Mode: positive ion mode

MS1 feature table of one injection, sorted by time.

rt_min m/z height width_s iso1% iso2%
17.83 178.990 3.6e1 4 - -
17.83 359.808 3.5e1 3 - -
17.83 399.817 2.6e1 2 - -
17.84 126.968 5.9e1 4 - -
17.84 420.787 5.6e1 6 - -
17.84 229.859 2.6e1 2 - -
17.85 124.958 2.8e1 5 - -
17.87 111.518 3.1e1 4 - -
17.88 239.891 5.5e1 4 - -
17.88 163.990 3.6e1 8 - -
17.88 556.695 1.4e1 4 - -
17.88 418.806 1.2e1 4 - -
17.88 213.892 6.3e1 5 - -
17.88 398.767 3.2e1 3 - -
17.88 296.867 2.9e1 3 - -
17.88 253.906 2.4e1 4 - -
17.88 377.783 1.5e1 4 - -
17.89 294.862 7.2e1 3 - -
17.90 254.911 3.9e1 3 - -
17.91 160.956 3.3e1 4 - -
17.91 570.711 1.8e1 6 - -
17.91 127.457 1.8e1 5 - -
17.91 454.787 1.5e1 4 - -
17.92 112.957 7.0e1 5 - -
17.92 156.968 6.1e1 9 - -
17.92 299.905 5.9e1 4 - -
17.92 296.855 1.8e1 4 - -
17.92 330.797 1.2e1 4 - -
17.93 110.520 4.8e1 15 - -
17.93 263.865 4.3e1 3 - -
17.93 146.974 3.2e1 3 - -
17.93 136.462 2.0e1 10 - -
17.93 318.788 1.4e1 4 - -
17.94 126.963 3.0e1 8 - -
17.94 151.952 2.5e1 6 - -
17.94 572.671 1.8e1 4 - -
17.94 145.930 3.9e1 6 - -
17.94 201.000 2.1e1 4 - -
17.94 532.680 1.4e1 7 - -
17.95 276.897 2.6e1 6 - -
17.95 140.956 2.6e1 4 - -
17.95 307.842 1.7e1 5 - -
17.95 174.951 1.6e1 6 - -
17.96 210.922 6.1e1 8 - -
17.96 133.972 3.3e1 5 - -
17.97 414.748 6.9e1 16 - -
17.97 171.991 5.8e1 5 - -
17.97 455.770 3.9e1 6 - -
17.97 309.844 2.7e1 6 - -
17.97 103.958 2.1e1 7 - -
17.98 310.848 6.4e1 14 - -
17.98 386.835 4.9e1 11 - -
17.98 350.866 3.2e1 5 - -
17.98 223.910 3.1e1 11 - -
17.98 185.919 2.0e1 5 - -
17.99 210.926 5.7e1 5 - -
17.99 127.455 2.2e1 5 - -
17.99 562.668 1.9e1 9 - -
17.99 413.763 1.8e1 4 - -
17.99 538.699 1.3e1 5 - -
17.99 185.963 6.1e1 10 - -
17.99 144.982 5.1e1 10 - -
17.99 490.731 2.5e1 5 - -
17.99 503.751 2.5e1 6 - -
17.99 256.892 2.2e1 5 - -
17.99 153.001 1.9e1 4 - -
17.99 137.983 1.9e1 5 - -
17.99 180.985 1.6e1 3 - -
17.99 426.858 1.3e1 5 - -
17.99 148.472 1.2e1 5 - -
18.00 112.016 4.2e1 11 - -
18.00 236.944 3.5e1 8 - -
18.00 125.471 2.8e1 11 - -
18.01 287.885 6.9e1 4 - -
18.01 165.447 6.5e1 12 - -
18.01 185.959 5.8e1 8 14 -
18.01 384.830 1.9e1 4 - -
18.01 125.962 1.6e1 3 - -
18.01 111.521 1.3e1 3 - -
18.01 658.619 1.3e1 4 - -
18.02 654.649 1.7e1 5 - -
18.03 410.771 3.9e1 12 - -
18.03 249.392 1.9e1 3 - -
18.03 138.995 1.7e1 5 - -
18.04 187.960 1.6e1 6 - -
18.04 308.851 1.4e1 4 - -
18.05 200.998 1.9e1 5 - -
18.05 134.472 2.4e1 10 - -
18.05 235.947 2.1e1 5 - -
18.05 125.967 1.7e1 3 - -
18.05 498.712 1.5e1 5 - -
18.06 144.934 1.7e1 14 - -
18.07 363.790 3.5e1 10 - -
18.08 263.868 2.9e1 5 - -
18.08 291.856 2.0e1 4 - -
18.09 100.508 2.3e1 12 - -
18.09 500.761 1.3e1 5 - -
18.09 164.452 1.2e1 4 - -
18.10 293.844 6.7e1 6 - -
18.10 143.961 5.0e1 11 - -
